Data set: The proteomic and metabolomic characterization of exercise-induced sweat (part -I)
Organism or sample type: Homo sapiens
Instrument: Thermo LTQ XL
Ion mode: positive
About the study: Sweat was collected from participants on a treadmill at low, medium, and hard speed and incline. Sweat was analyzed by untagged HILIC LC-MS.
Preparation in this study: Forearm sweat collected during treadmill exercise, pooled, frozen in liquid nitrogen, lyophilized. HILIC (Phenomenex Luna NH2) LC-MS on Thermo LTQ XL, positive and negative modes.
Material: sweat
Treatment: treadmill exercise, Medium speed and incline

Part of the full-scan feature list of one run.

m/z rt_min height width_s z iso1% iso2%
230.248 0.66 9.1e5 1 - - -
419.346 0.66 2.8e5 1 - - -
295.165 0.66 2.7e5 1 - - -
130.159 0.66 1.2e6 1 - - -
240.180 0.67 8.2e5 4 - - -
151.096 0.67 1.8e5 3 - - -
107.966 0.68 2.6e5 3 - - -
186.876 0.69 1.5e5 2 - - -
74.060 0.71 1.7e5 5 - - -
87.091 0.71 1.8e5 3 - - -
185.128 0.74 1.9e5 6 - - -
197.103 0.76 2.0e5 4 - - -
161.032 0.76 4.7e5 4 - - -
139.050 0.78 2.7e7 4 1 7 -
121.039 0.78 2.6e6 4 1 8 -
144.982 0.79 1.4e5 6 - - -
100.112 0.83 4.9e5 31 - - -
261.131 0.85 2.4e5 3 - - -
212.149 0.87 1.5e5 2 - - -
64.016 0.89 1.3e7 5 1 2 -
105.042 0.89 2.8e6 5 - - -
79.989 0.89 1.4e6 5 - - -
230.248 0.89 3.3e5 2 - - -
78.066 0.89 6.7e5 5 - - -
186.879 0.89 1.5e5 2 - - -
61.039 0.89 9.7e6 5 1 1 -
121.072 0.89 5.5e5 3 - - -
83.021 0.89 2.3e5 3 - - -
102.066 0.90 4.0e5 3 - - -
427.159 0.90 2.5e5 7 - - -
409.151 0.93 2.6e5 8 - - -
74.060 0.98 1.9e5 21 - - -
186.867 1.01 1.9e5 2 - - -
261.132 1.02 1.6e5 3 - - -
102.127 1.04 2.3e5 7 - - -
212.149 1.05 1.5e5 8 - - -
359.326 1.06 4.3e5 3 - - -
186.868 1.06 1.5e5 2 - - -
236.123 1.06 1.4e5 4 - - -
235.119 1.09 1.1e6 5 - - -
139.050 1.10 4.1e7 4 1 7 -
331.296 1.10 2.7e5 2 - - -
121.039 1.12 1.4e5 3 - - -
136.048 1.14 2.1e5 3 - - -
87.091 1.14 1.4e5 2 - - -
303.263 1.14 3.7e5 3 - - -
227.125 1.15 4.7e5 2 - - -
217.104 1.15 1.6e5 2 - - -
114.066 1.15 2.0e6 3 - - -
118.086 1.15 4.8e5 6 - - -
90.055 1.17 3.4e5 4 - - -
116.070 1.17 2.7e5 8 - - -
132.138 1.19 1.8e5 4 - - -
212.149 1.19 1.4e5 6 - - -
74.096 1.22 2.0e6 4 1 5 -
186.867 1.26 1.5e5 1 - - -
104.107 1.29 9.7e6 2 1 6 -
181.037 1.31 1.5e5 3 - - -
177.043 1.33 4.8e5 4 - - -
285.047 1.33 2.3e5 4 - - -
134.117 1.33 4.6e6 2 1 6 -
179.040 1.36 4.1e5 1 - - -
241.203 1.38 2.0e5 1 - - -
150.112 1.41 7.9e5 5 - - -
104.107 1.48 6.7e5 4 - - -
120.102 1.50 5.4e5 4 - - -
186.886 1.50 1.4e5 2 - - -
90.091 1.52 1.7e6 15 - - -
87.091 1.52 1.5e5 6 - - -
134.117 1.54 3.9e5 3 - - -
186.878 1.63 1.4e5 1 - - -
124.087 1.64 1.5e5 3 - - -
72.080 1.67 1.5e5 10 - - -
74.060 1.74 2.2e5 12 - - -
186.869 1.74 1.8e5 2 - - -
186.880 1.77 1.5e5 2 - - -
104.106 1.84 2.0e5 2 - - -
217.104 1.86 3.1e5 5 - - -
409.151 1.89 1.4e5 2 - - -
186.875 2.00 1.5e5 3 - - -
83.060 2.05 1.4e5 2 - - -
124.087 2.09 1.5e5 4 - - -
231.170 2.10 3.9e5 6 - - -
217.105 2.12 1.7e5 1 - - -
186.880 2.21 1.4e5 1 - - -
106.086 2.21 1.5e6 10 - - -
126.022 2.23 2.8e5 6 - - -
143.048 2.23 1.5e5 4 - - -
217.104 2.26 1.8e5 9 - - -
186.871 2.31 1.5e5 3 - - -
217.105 2.39 2.2e5 6 - - -
186.868 2.40 1.7e5 3 - - -
186.880 2.45 1.7e5 1 - - -
74.096 2.47 1.6e6 85 - - -
124.087 2.52 1.5e5 5 - - -
182.160 2.54 2.0e5 10 - - -
186.874 2.57 1.6e5 2 - - -
409.152 2.60 1.6e5 2 - - -
74.060 2.61 1.5e5 22 - - -
116.090 2.61 2.6e5 10 - - -
409.152 2.62 1.5e5 1 - - -
115.086 2.65 4.4e6 14 - - -
70.065 2.65 1.8e5 10 - - -
186.870 2.66 1.5e5 2 - - -
409.150 2.73 1.7e5 6 - - -
144.102 2.74 3.2e5 7 - - -
427.159 2.78 2.5e5 3 - - -
105.042 2.78 5.7e5 23 - - -
118.086 2.79 1.3e6 7 - - -
130.050 2.80 2.1e5 4 - - -
133.105 2.83 6.7e5 18 - - -
186.876 2.83 1.5e5 2 - - -
166.086 2.84 4.3e6 10 - - -
129.104 2.84 5.4e5 9 - - -
132.102 2.85 9.8e6 19 - - -
176.113 2.85 9.8e6 10 - - -
167.089 2.86 4.7e5 8 - - -
175.110 2.86 7.3e5 10 - - -
195.122 2.86 1.5e5 4 - - -
120.080 2.87 3.0e5 7 - - -
138.116 2.88 6.2e5 17 - - -
74.060 2.96 1.5e5 1 - - -
186.878 2.97 1.4e5 1 - - -
139.119 3.00 1.3e7 19 - - -
186.883 3.00 1.5e5 1 - - -
86.096 3.00 9.0e5 18 - - -
92.110 3.01 1.0e6 18 - - -
427.160 3.02 2.6e5 16 - - -
186.875 3.03 1.5e5 2 - - -
409.149 3.03 1.7e5 5 - - -
61.039 3.05 1.8e5 13 - - -
409.151 3.08 1.9e5 12 - - -
62.060 3.10 1.7e6 10 - - -
186.870 3.15 1.6e5 3 - - -
217.105 3.16 2.3e5 6 - - -
217.104 3.24 1.5e5 4 - - -
74.060 3.26 1.9e5 15 - - -
409.150 3.31 1.8e5 10 - - -
122.081 3.31 1.8e5 9 - - -
195.122 3.33 1.8e5 41 - - -
156.072 3.39 6.1e6 9 - - -
150.058 3.39 6.6e5 8 - - -
155.069 3.39 3.4e5 7 - - -
109.063 3.40 1.7e5 9 - - -
138.048 3.41 4.4e5 7 - - -
158.068 3.41 2.9e5 8 - - -
204.123 3.42 1.4e5 1 - - -
427.159 3.43 1.9e5 6 - - -
186.867 3.43 1.4e5 2 - - -
61.039 3.44 1.5e5 2 - - -
100.112 3.44 4.6e5 45 - - -
125.938 3.45 1.6e5 12 - - -
74.060 3.51 1.5e5 15 - - -
84.911 3.52 1.7e5 12 - - -
73.076 3.55 1.4e5 2 - - -
62.060 3.59 1.5e5 4 - - -
186.881 3.60 1.5e5 3 - - -
409.150 3.60 2.2e5 8 - - -
205.097 3.61 3.2e6 7 1 11 -
188.070 3.61 5.8e5 8 - - -
176.113 3.62 1.7e5 7 - - -
86.096 3.62 1.5e5 1 - - -
427.160 3.62 3.1e5 5 - - -
118.086 3.65 8.0e6 9 1 6 -
77.091 3.66 5.1e5 8 - - -
123.096 3.66 1.5e5 5 - - -
124.100 3.67 6.1e6 8 - - -
176.113 3.67 1.6e5 6 - - -
72.081 3.68 7.5e5 9 - - -
121.081 3.68 4.5e5 7 - - -
116.070 3.69 1.4e7 8 1 6 -
122.084 3.69 1.4e7 8 - - -
70.065 3.69 4.1e5 7 - - -
75.075 3.70 2.7e5 8 - - -
233.078 3.77 1.4e5 3 - - -
61.039 3.77 1.4e5 6 - - -
74.060 3.79 1.4e5 5 - - -
186.876 3.85 1.6e5 2 - - -
122.924 3.92 1.5e6 17 - - -
206.885 3.92 9.3e5 18 - - -
292.844 3.92 2.4e5 10 - - -
80.986 3.92 1.6e5 20 - - -
86.096 3.92 1.5e5 3 - - -
74.060 3.93 1.4e5 5 - - -
79.989 3.95 3.5e7 25 1 3 -
81.988 3.96 2.8e6 24 - - -
62.060 3.96 3.1e5 1 - - -
290.847 3.97 7.3e5 16 - - -
124.922 3.97 1.9e5 14 - - -
79.982 3.98 1.7e5 1 - - -
115.086 4.01 1.6e5 18 - - -
208.884 4.03 2.3e5 8 - - -
86.096 4.05 1.5e5 7 - - -
233.079 4.06 1.4e5 3 - - -
186.883 4.10 1.5e5 3 - - -
61.039 4.11 1.5e5 3 - - -
86.096 4.15 1.5e5 1 - - -
233.079 4.17 2.6e5 2 - - -
257.992 4.20 1.5e5 3 - - -
182.081 4.22 1.6e6 8 - - -
